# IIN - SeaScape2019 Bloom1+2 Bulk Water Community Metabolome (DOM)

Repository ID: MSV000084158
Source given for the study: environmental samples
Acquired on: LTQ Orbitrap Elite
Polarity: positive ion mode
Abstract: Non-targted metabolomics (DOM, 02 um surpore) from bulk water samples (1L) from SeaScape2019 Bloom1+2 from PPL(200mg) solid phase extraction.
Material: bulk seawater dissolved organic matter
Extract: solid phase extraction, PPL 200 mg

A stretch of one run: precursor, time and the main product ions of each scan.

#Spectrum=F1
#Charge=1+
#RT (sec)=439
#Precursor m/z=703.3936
Mass | I(rel)
65.095 | 9
100.980 | 9
104.133 | 9
117.014 | 7
117.944 | 8
154.844 | 10
226.241 | 10
227.260 | 9
300.690 | 8
448.458 | 8
551.004 | 8
703.396 | 1000

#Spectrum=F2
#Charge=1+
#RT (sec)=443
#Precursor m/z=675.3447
Mass | I(rel)
176.106 | 268
177.114 | 23
206.117 | 30
234.113 | 31
397.136 | 12
601.346 | 278
675.345 | 1000

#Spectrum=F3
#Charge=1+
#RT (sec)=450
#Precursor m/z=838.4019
Mass | I(rel)
97.064 | 102
189.090 | 58
221.119 | 55
307.696 | 55
311.163 | 286
329.173 | 1000
347.184 | 452
369.170 | 149
387.179 | 311
390.714 | 90
415.175 | 56
429.204 | 109
437.232 | 61
447.217 | 148
465.224 | 359
483.237 | 414
501.246 | 222
503.253 | 62

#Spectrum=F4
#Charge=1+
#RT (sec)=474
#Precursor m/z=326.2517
Mass | I(rel)
133.005 | 296
189.030 | 431
193.120 | 162
209.985 | 154
245.117 | 298
263.126 | 508
273.111 | 224
280.154 | 325
290.140 | 373
291.121 | 487
291.158 | 279
298.069 | 1000
298.146 | 262
308.152 | 477
308.187 | 217
309.134 | 868
309.166 | 193
314.286 | 180

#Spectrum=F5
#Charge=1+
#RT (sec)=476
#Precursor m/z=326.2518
Mass | I(rel)
50.931 | 122
105.100 | 133
133.004 | 123
189.031 | 305
245.116 | 221
263.127 | 362
273.111 | 169
291.122 | 323
291.159 | 210
294.133 | 203
298.070 | 1000
298.114 | 138
298.143 | 160
304.162 | 124
308.096 | 198
308.154 | 223
309.132 | 566
321.867 | 130

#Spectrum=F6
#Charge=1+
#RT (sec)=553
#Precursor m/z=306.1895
Mass | I(rel)
167.993 | 229
180.065 | 150
203.106 | 203
219.138 | 209
242.160 | 192
246.116 | 251
246.151 | 356
247.131 | 149
260.131 | 368
260.163 | 531
264.158 | 750
274.108 | 428
278.176 | 217
288.038 | 163
288.065 | 440
288.126 | 509
288.161 | 1000
288.197 | 349

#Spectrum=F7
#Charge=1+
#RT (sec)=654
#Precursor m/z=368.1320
Mass | I(rel)
101.059 | 1000
135.081 | 103
149.070 | 102
157.152 | 102
173.118 | 215
221.135 | 99
225.160 | 102
226.922 | 115
238.887 | 103
276.158 | 116
287.163 | 249
291.123 | 186
293.138 | 103
305.176 | 321
308.128 | 393
333.170 | 315
344.885 | 155
351.180 | 213

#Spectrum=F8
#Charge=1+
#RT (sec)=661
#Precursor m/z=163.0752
Mass | I(rel)
105.033 | 897
163.075 | 1000

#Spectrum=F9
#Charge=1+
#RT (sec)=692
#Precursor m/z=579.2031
Mass | I(rel)
149.023 | 106
193.049 | 135
227.052 | 76
281.101 | 1000
325.124 | 64
341.065 | 63
359.075 | 48
385.091 | 250
429.117 | 493
473.143 | 539
517.169 | 106
579.203 | 261

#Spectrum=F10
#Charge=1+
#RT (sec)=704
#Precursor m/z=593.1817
Mass | I(rel)
149.023 | 414
193.049 | 178
227.052 | 409
241.031 | 68
281.101 | 738
295.080 | 515
325.125 | 254
339.103 | 73
341.065 | 195
359.073 | 59
385.090 | 501
389.119 | 151
429.116 | 443
473.143 | 379
477.098 | 190
531.147 | 82
535.175 | 96
593.178 | 1000

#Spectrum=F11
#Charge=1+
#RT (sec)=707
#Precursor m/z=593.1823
Mass | I(rel)
149.023 | 277
193.049 | 157
227.052 | 526
241.031 | 139
281.101 | 482
295.080 | 347
325.125 | 255
339.105 | 46
341.064 | 156
375.141 | 52
385.091 | 333
389.120 | 197
429.117 | 322
473.143 | 279
477.097 | 168
531.148 | 74
535.178 | 84
593.180 | 1000

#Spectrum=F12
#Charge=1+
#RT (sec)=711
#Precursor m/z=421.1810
Mass | I(rel)
149.023 | 20
207.064 | 22
305.064 | 66
305.100 | 220
421.185 | 1000
